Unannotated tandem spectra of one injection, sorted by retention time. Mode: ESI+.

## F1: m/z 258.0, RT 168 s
| m/z | rel. int. |
| ---: | ---: |
| 125.0 | 20 |
| 136.9 | 18 |
| 143.0 | 18 |
| 148.1 | 20 |
| 173.0 | 18 |
| 183.0 | 19 |
| 183.1 | 32 |
| 186.9 | 19 |
| 194.9 | 31 |
| 198.9 | 28 |
| 200.9 | 18 |
| 215.0 | 19 |
| 215.4 | 19 |
| 216.9 | 25 |
| 221.6 | 18 |
| 223.0 | 20 |
| 224.1 | 20 |
| 224.6 | 18 |
| 232.9 | 38 |
| 235.0 | 100 |
| 240.1 | 21 |
| 258.1 | 21 |

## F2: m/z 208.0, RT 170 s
| m/z | rel. int. |
| ---: | ---: |
| 102.0 | 53 |
| 116.9 | 69 |
| 121.0 | 43 |
| 134.0 | 53 |
| 139.0 | 42 |
| 141.0 | 42 |
| 147.5 | 56 |
| 151.0 | 51 |
| 153.9 | 71 |
| 160.9 | 42 |
| 169.6 | 49 |
| 175.0 | 47 |
| 182.0 | 46 |
| 185.0 | 100 |
| 185.1 | 43 |
| 193.5 | 60 |
| 196.5 | 59 |
| 197.1 | 61 |
| 198.1 | 45 |
| 202.0 | 51 |
| 204.6 | 43 |
| 204.9 | 43 |

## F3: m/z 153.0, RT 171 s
| m/z | rel. int. |
| ---: | ---: |
| 108.8 | 27 |
| 110.0 | 24 |
| 111.1 | 34 |
| 114.0 | 23 |
| 116.9 | 28 |
| 117.9 | 29 |
| 121.5 | 26 |
| 128.0 | 22 |
| 132.0 | 34 |
| 134.9 | 100 |
| 139.0 | 27 |
| 139.6 | 30 |
| 143.5 | 17 |
| 153.0 | 76 |
| 153.0 | 5 |
| 153.1 | 28 |

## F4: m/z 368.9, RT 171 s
| m/z | rel. int. |
| ---: | ---: |
| 105.0 | 56 |
| 159.1 | 46 |
| 173.1 | 49 |
| 194.9 | 52 |
| 246.6 | 45 |
| 248.0 | 54 |
| 264.4 | 50 |
| 284.9 | 57 |
| 285.6 | 51 |
| 291.9 | 56 |
| 296.8 | 58 |
| 297.9 | 47 |
| 297.9 | 52 |
| 301.4 | 57 |
| 307.4 | 55 |
| 310.9 | 46 |
| 320.4 | 64 |
| 322.3 | 68 |
| 336.9 | 100 |
| 338.2 | 61 |
| 346.1 | 46 |
| 359.2 | 46 |

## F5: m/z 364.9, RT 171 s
| m/z | rel. int. |
| ---: | ---: |
| 146.1 | 83 |
| 173.1 | 94 |
| 199.1 | 81 |
| 221.9 | 88 |
| 230.9 | 86 |
| 231.9 | 95 |
| 269.6 | 84 |
| 270.4 | 81 |
| 290.1 | 92 |
| 300.9 | 86 |
| 301.5 | 81 |
| 305.2 | 100 |
| 306.2 | 89 |
| 308.9 | 83 |
| 312.1 | 94 |
| 325.7 | 86 |
| 328.9 | 94 |
| 331.9 | 89 |
| 332.9 | 89 |
| 335.6 | 84 |
| 347.5 | 95 |
| 363.2 | 81 |

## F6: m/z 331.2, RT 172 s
| m/z | rel. int. |
| ---: | ---: |
| 123.1 | 23 |
| 155.0 | 26 |
| 199.0 | 23 |
| 218.0 | 26 |
| 232.5 | 26 |
| 233.9 | 23 |
| 243.4 | 37 |
| 252.9 | 29 |
| 254.9 | 30 |
| 254.9 | 27 |
| 255.0 | 24 |
| 269.9 | 26 |
| 270.4 | 26 |
| 291.9 | 24 |
| 296.4 | 23 |
| 298.0 | 33 |
| 300.4 | 27 |
| 301.4 | 24 |
| 302.1 | 34 |
| 312.9 | 24 |
| 329.2 | 36 |
| 331.2 | 100 |

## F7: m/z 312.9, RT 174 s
| m/z | rel. int. |
| ---: | ---: |
| 110.3 | 22 |
| 151.5 | 24 |
| 174.9 | 23 |
| 188.9 | 23 |
| 189.6 | 30 |
| 192.1 | 23 |
| 213.1 | 22 |
| 238.9 | 25 |
| 245.9 | 25 |
| 257.2 | 24 |
| 258.9 | 29 |
| 266.9 | 29 |
| 271.9 | 23 |
| 272.4 | 29 |
| 273.7 | 26 |
| 274.5 | 30 |
| 276.9 | 76 |
| 287.5 | 31 |
| 289.4 | 24 |
| 293.9 | 28 |
| 294.9 | 90 |
| 312.9 | 100 |

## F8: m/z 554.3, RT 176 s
| m/z | rel. int. |
| ---: | ---: |
| 244.1 | 2 |
| 254.0 | 3 |
| 294.4 | 3 |
| 320.9 | 2 |
| 326.6 | 3 |
| 377.3 | 2 |
| 411.0 | 2 |
| 433.0 | 3 |
| 434.5 | 2 |
| 452.9 | 2 |
| 464.8 | 3 |
| 476.6 | 3 |
| 495.3 | 3 |
| 500.2 | 8 |
| 506.8 | 2 |
| 507.5 | 3 |
| 518.2 | 11 |
| 536.2 | 27 |
| 537.2 | 8 |
| 540.2 | 4 |
| 541.7 | 2 |
| 554.2 | 100 |

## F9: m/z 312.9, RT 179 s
| m/z | rel. int. |
| ---: | ---: |
| 213.6 | 22 |
| 221.9 | 26 |
| 250.9 | 22 |
| 254.9 | 24 |
| 257.9 | 24 |
| 258.9 | 23 |
| 260.9 | 50 |
| 261.4 | 23 |
| 263.9 | 24 |
| 266.1 | 23 |
| 266.9 | 44 |
| 267.9 | 22 |
| 269.9 | 26 |
| 270.9 | 23 |
| 272.9 | 25 |
| 275.4 | 28 |
| 276.9 | 70 |
| 288.9 | 22 |
| 294.9 | 100 |
| 298.9 | 22 |
| 311.2 | 26 |
| 312.9 | 36 |

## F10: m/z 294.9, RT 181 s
| m/z | rel. int. |
| ---: | ---: |
| 98.0 | 40 |
| 140.9 | 47 |
| 166.1 | 48 |
| 176.9 | 41 |
| 182.6 | 49 |
| 213.6 | 43 |
| 213.9 | 47 |
| 214.9 | 47 |
| 216.9 | 42 |
| 221.9 | 49 |
| 230.9 | 42 |
| 233.1 | 44 |
| 239.1 | 45 |
| 240.9 | 42 |
| 245.9 | 52 |
| 258.0 | 60 |
| 260.9 | 75 |
| 264.0 | 44 |
| 273.1 | 42 |
| 276.9 | 70 |
| 294.9 | 68 |
| 295.2 | 100 |

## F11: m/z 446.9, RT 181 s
| m/z | rel. int. |
| ---: | ---: |
| 123.1 | 65 |
| 145.1 | 68 |
| 168.9 | 68 |
| 170.1 | 65 |
| 227.2 | 78 |
| 273.9 | 69 |
| 298.9 | 75 |
| 308.5 | 72 |
| 351.9 | 100 |
| 364.8 | 71 |
| 366.9 | 68 |
| 367.0 | 65 |
| 369.9 | 66 |
| 380.9 | 71 |
| 392.8 | 68 |
| 397.8 | 79 |
| 398.6 | 62 |
| 403.0 | 76 |
| 407.0 | 68 |
| 409.9 | 68 |
| 415.8 | 96 |
| 428.9 | 100 |

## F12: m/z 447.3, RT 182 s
| m/z | rel. int. |
| ---: | ---: |
| 240.6 | 15 |
| 263.9 | 11 |
| 265.2 | 11 |
| 271.9 | 22 |
| 281.0 | 13 |
| 293.9 | 11 |
| 315.2 | 11 |
| 356.1 | 15 |
| 357.2 | 17 |
| 357.9 | 13 |
| 359.5 | 12 |
| 369.5 | 14 |
| 378.9 | 11 |
| 398.8 | 13 |
| 407.9 | 11 |
| 417.8 | 12 |
| 418.1 | 11 |
| 420.7 | 14 |
| 428.8 | 14 |
| 432.9 | 23 |
| 445.3 | 12 |
| 447.3 | 100 |

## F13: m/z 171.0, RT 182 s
| m/z | rel. int. |
| ---: | ---: |
| 98.6 | 28 |
| 109.1 | 29 |
| 112.0 | 39 |
| 114.8 | 35 |
| 125.0 | 35 |
| 126.0 | 34 |
| 127.5 | 30 |
| 128.0 | 27 |
| 130.0 | 100 |
| 134.0 | 41 |
| 134.9 | 68 |
| 139.0 | 35 |
| 140.6 | 36 |
| 142.0 | 27 |
| 143.5 | 33 |
| 145.1 | 35 |
| 148.1 | 42 |
| 149.1 | 30 |
| 149.6 | 29 |
| 153.0 | 28 |
| 155.1 | 28 |
| 167.0 | 29 |

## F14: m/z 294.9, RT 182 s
| m/z | rel. int. |
| ---: | ---: |
| 159.0 | 51 |
| 194.6 | 53 |
| 205.6 | 53 |
| 212.6 | 62 |
| 217.6 | 51 |
| 233.0 | 57 |
| 236.0 | 59 |
| 239.9 | 51 |
| 244.6 | 100 |
| 251.9 | 52 |
| 252.6 | 92 |
| 252.9 | 52 |
| 261.4 | 74 |
| 261.6 | 83 |
| 262.2 | 56 |
| 269.9 | 79 |
| 270.6 | 71 |
| 273.4 | 54 |
| 276.1 | 53 |
| 277.0 | 64 |
| 282.1 | 54 |
| 294.9 | 65 |

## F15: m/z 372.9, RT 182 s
| m/z | rel. int. |
| ---: | ---: |
| 131.0 | 22 |
| 177.1 | 33 |
| 244.4 | 31 |
| 254.9 | 28 |
| 264.9 | 22 |
| 272.1 | 24 |
| 274.3 | 25 |
| 300.2 | 22 |
| 318.9 | 30 |
| 320.9 | 22 |
| 326.0 | 27 |
| 332.9 | 22 |
| 335.9 | 22 |
| 345.1 | 25 |
| 350.6 | 22 |
| 353.9 | 28 |
| 354.9 | 100 |
| 355.3 | 24 |
| 355.9 | 40 |
| 356.9 | 22 |
| 372.9 | 35 |
| 373.3 | 25 |

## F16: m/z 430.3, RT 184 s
| m/z | rel. int. |
| ---: | ---: |
| 206.0 | 18 |
| 243.5 | 18 |
| 246.1 | 21 |
| 254.1 | 20 |
| 263.1 | 22 |
| 293.5 | 20 |
| 301.5 | 23 |
| 337.2 | 47 |
| 338.3 | 19 |
| 338.3 | 21 |
| 368.1 | 19 |
| 369.6 | 19 |
| 373.0 | 19 |
| 399.1 | 22 |
| 404.7 | 19 |
| 409.0 | 22 |
| 409.2 | 22 |
| 412.3 | 100 |
| 412.9 | 25 |
| 413.3 | 22 |
| 414.3 | 22 |
| 430.3 | 71 |

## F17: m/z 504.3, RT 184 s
| m/z | rel. int. |
| ---: | ---: |
| 220.1 | 4 |
| 355.6 | 4 |
| 361.6 | 4 |
| 399.0 | 4 |
| 416.8 | 4 |
| 424.3 | 11 |
| 440.3 | 5 |
| 442.3 | 4 |
| 442.3 | 4 |
| 450.2 | 4 |
| 452.2 | 5 |
| 454.3 | 4 |
| 464.6 | 4 |
| 468.3 | 4 |
| 469.3 | 4 |
| 470.1 | 4 |
| 470.5 | 4 |
| 475.3 | 4 |
| 481.0 | 4 |
| 486.3 | 23 |
| 487.3 | 10 |
| 504.3 | 100 |

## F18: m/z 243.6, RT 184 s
| m/z | rel. int. |
| ---: | ---: |
| 134.8 | 19 |
| 189.1 | 28 |
| 198.7 | 20 |
| 200.3 | 26 |
| 200.6 | 42 |
| 203.1 | 20 |
| 203.6 | 20 |
| 207.1 | 25 |
| 209.6 | 21 |
| 210.0 | 26 |
| 213.6 | 24 |
| 214.1 | 25 |
| 217.6 | 21 |
| 224.2 | 23 |
| 226.2 | 100 |
| 226.5 | 23 |
| 226.6 | 22 |
| 227.2 | 21 |
| 228.9 | 21 |
| 230.9 | 28 |
| 231.4 | 21 |
| 234.9 | 26 |

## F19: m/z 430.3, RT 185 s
| m/z | rel. int. |
| ---: | ---: |
| 149.1 | 50 |
| 185.6 | 50 |
| 198.1 | 57 |
| 260.9 | 48 |
| 317.1 | 46 |
| 339.6 | 49 |
| 349.9 | 48 |
| 350.3 | 53 |
| 358.1 | 59 |
| 360.5 | 59 |
| 364.9 | 65 |
| 366.8 | 50 |
| 368.9 | 54 |
| 369.4 | 64 |
| 369.7 | 56 |
| 384.2 | 52 |
| 389.6 | 54 |
| 390.9 | 58 |
| 407.6 | 56 |
| 412.3 | 100 |
| 414.9 | 67 |
| 430.3 | 58 |

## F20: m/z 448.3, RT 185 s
| m/z | rel. int. |
| ---: | ---: |
| 184.9 | 46 |
| 185.1 | 37 |
| 201.2 | 37 |
| 253.2 | 42 |
| 254.1 | 39 |
| 255.2 | 42 |
| 263.4 | 52 |
| 272.1 | 38 |
| 276.9 | 40 |
| 297.9 | 39 |
| 305.3 | 40 |
| 319.4 | 47 |
| 331.5 | 42 |
| 337.2 | 44 |
| 346.9 | 40 |
| 355.9 | 50 |
| 384.4 | 44 |
| 387.0 | 37 |
| 400.2 | 45 |
| 412.3 | 100 |
| 414.9 | 52 |
| 430.3 | 62 |

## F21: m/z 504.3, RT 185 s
| m/z | rel. int. |
| ---: | ---: |
| 161.1 | 17 |
| 271.6 | 15 |
| 339.5 | 15 |
| 375.0 | 16 |
| 377.4 | 19 |
| 378.9 | 19 |
| 379.1 | 15 |
| 379.9 | 18 |
| 398.6 | 15 |
| 415.8 | 16 |
| 416.9 | 15 |
| 435.2 | 15 |
| 438.0 | 17 |
| 447.0 | 16 |
| 456.5 | 15 |
| 465.3 | 16 |
| 466.3 | 16 |
| 468.2 | 21 |
| 484.8 | 17 |
| 485.3 | 15 |
| 486.3 | 22 |
| 504.3 | 100 |

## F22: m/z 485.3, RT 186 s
| m/z | rel. int. |
| ---: | ---: |
| 157.5 | 23 |
| 255.2 | 25 |
| 314.9 | 37 |
| 350.9 | 37 |
| 374.8 | 28 |
| 379.0 | 25 |
| 390.4 | 23 |
| 392.4 | 25 |
| 392.8 | 23 |
| 407.2 | 25 |
| 411.9 | 28 |
| 412.3 | 32 |
| 428.9 | 61 |
| 434.8 | 24 |
| 446.9 | 100 |
| 455.1 | 24 |
| 464.9 | 62 |
| 466.3 | 25 |
| 467.3 | 24 |
| 470.3 | 41 |
| 475.6 | 26 |
| 480.2 | 28 |

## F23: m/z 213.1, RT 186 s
| m/z | rel. int. |
| ---: | ---: |
| 126.0 | 73 |
| 130.0 | 37 |
| 133.5 | 42 |
| 134.0 | 100 |
| 134.9 | 33 |
| 135.0 | 37 |
| 143.0 | 49 |
| 145.1 | 39 |
| 146.1 | 43 |
| 146.9 | 43 |
| 155.5 | 35 |
| 155.9 | 39 |
| 168.8 | 37 |
| 173.0 | 83 |
| 173.9 | 34 |
| 175.0 | 42 |
| 177.7 | 41 |
| 194.9 | 40 |
| 198.2 | 37 |
| 200.9 | 37 |
| 209.9 | 44 |
| 213.1 | 58 |

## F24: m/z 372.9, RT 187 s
| m/z | rel. int. |
| ---: | ---: |
| 194.0 | 29 |
| 199.0 | 33 |
| 234.1 | 37 |
| 255.9 | 40 |
| 275.6 | 31 |
| 276.9 | 32 |
| 311.1 | 34 |
| 323.9 | 35 |
| 327.9 | 38 |
| 330.6 | 34 |
| 334.1 | 32 |
| 336.2 | 36 |
| 336.9 | 35 |
| 337.6 | 31 |
| 337.9 | 39 |
| 343.1 | 33 |
| 351.9 | 30 |
| 354.9 | 100 |
| 355.9 | 32 |
| 356.9 | 46 |
| 368.9 | 35 |
| 372.9 | 63 |

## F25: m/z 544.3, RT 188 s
| m/z | rel. int. |
| ---: | ---: |
| 196.4 | 21 |
| 283.9 | 28 |
| 314.9 | 20 |
| 341.8 | 21 |
| 347.9 | 26 |
| 366.9 | 21 |
| 409.9 | 21 |
| 428.9 | 33 |
| 429.8 | 31 |
| 439.3 | 21 |
| 446.9 | 23 |
| 452.8 | 26 |
| 454.3 | 25 |
| 455.0 | 32 |
| 464.9 | 36 |
| 480.3 | 22 |
| 480.5 | 21 |
| 490.0 | 21 |
| 498.9 | 26 |
| 507.5 | 37 |
| 524.3 | 23 |
| 544.3 | 100 |

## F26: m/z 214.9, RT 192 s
| m/z | rel. int. |
| ---: | ---: |
| 107.0 | 54 |
| 107.5 | 63 |
| 113.0 | 43 |
| 126.0 | 54 |
| 134.9 | 60 |
| 155.0 | 47 |
| 158.9 | 44 |
| 164.9 | 60 |
| 169.9 | 68 |
| 173.9 | 49 |
| 175.0 | 81 |
| 185.0 | 44 |
| 191.9 | 100 |
| 193.1 | 47 |
| 200.9 | 44 |
| 205.5 | 56 |
| 205.9 | 57 |
| 211.0 | 45 |
| 212.5 | 79 |
| 213.2 | 43 |
| 215.0 | 47 |
| 215.0 | 51 |

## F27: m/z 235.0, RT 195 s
| m/z | rel. int. |
| ---: | ---: |
| 166.1 | 21 |
| 173.9 | 49 |
| 174.0 | 21 |
| 177.4 | 26 |
| 188.0 | 21 |
| 191.9 | 20 |
| 191.9 | 20 |
| 195.0 | 34 |
| 198.9 | 63 |
| 199.9 | 23 |
| 200.9 | 22 |
| 200.9 | 67 |
| 201.9 | 22 |
| 203.1 | 26 |
| 213.9 | 22 |
| 214.4 | 24 |
| 214.5 | 23 |
| 216.9 | 33 |
| 217.9 | 30 |
| 224.0 | 21 |
| 230.9 | 25 |
| 235.0 | 100 |

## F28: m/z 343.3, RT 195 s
| m/z | rel. int. |
| ---: | ---: |
| 133.0 | 11 |
| 163.4 | 11 |
| 183.2 | 12 |
| 202.9 | 13 |
| 240.2 | 100 |
| 241.2 | 47 |
| 260.9 | 14 |
| 273.4 | 15 |
| 281.2 | 14 |
| 281.9 | 11 |
| 282.9 | 17 |
| 290.9 | 11 |
| 293.9 | 11 |
| 298.0 | 13 |
| 299.9 | 11 |
| 303.0 | 11 |
| 319.4 | 11 |
| 321.9 | 16 |
| 329.9 | 11 |
| 330.9 | 11 |
| 331.9 | 14 |
| 343.3 | 18 |

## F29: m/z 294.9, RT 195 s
| m/z | rel. int. |
| ---: | ---: |
| 140.9 | 38 |
| 182.9 | 44 |
| 186.9 | 34 |
| 204.9 | 46 |
| 214.9 | 100 |
| 230.9 | 43 |
| 250.9 | 61 |
| 251.1 | 49 |
| 251.9 | 38 |
| 253.1 | 35 |
| 258.0 | 35 |
| 258.9 | 42 |
| 260.9 | 65 |
| 268.1 | 46 |
| 269.9 | 35 |
| 271.5 | 38 |
| 274.1 | 41 |
| 276.0 | 35 |
| 277.5 | 38 |
| 283.9 | 35 |
| 294.9 | 37 |
| 295.1 | 40 |

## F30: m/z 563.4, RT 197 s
| m/z | rel. int. |
| ---: | ---: |
| 133.1 | 27 |
| 234.9 | 25 |
| 249.1 | 29 |
| 276.2 | 27 |
| 341.3 | 24 |
| 342.8 | 23 |
| 349.9 | 25 |
| 364.4 | 32 |
| 379.3 | 46 |
| 418.8 | 27 |
| 423.5 | 39 |
| 424.0 | 24 |
| 428.1 | 29 |
| 428.9 | 24 |
| 454.0 | 25 |
| 459.8 | 27 |
| 460.1 | 26 |
| 505.8 | 31 |
| 515.8 | 27 |
| 561.2 | 29 |
| 563.4 | 100 |
| 563.5 | 28 |

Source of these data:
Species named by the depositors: Montastraea annularis
Instrument: maXis
Sample: method: maXis
Title: M annularis microbial community isolates
Repository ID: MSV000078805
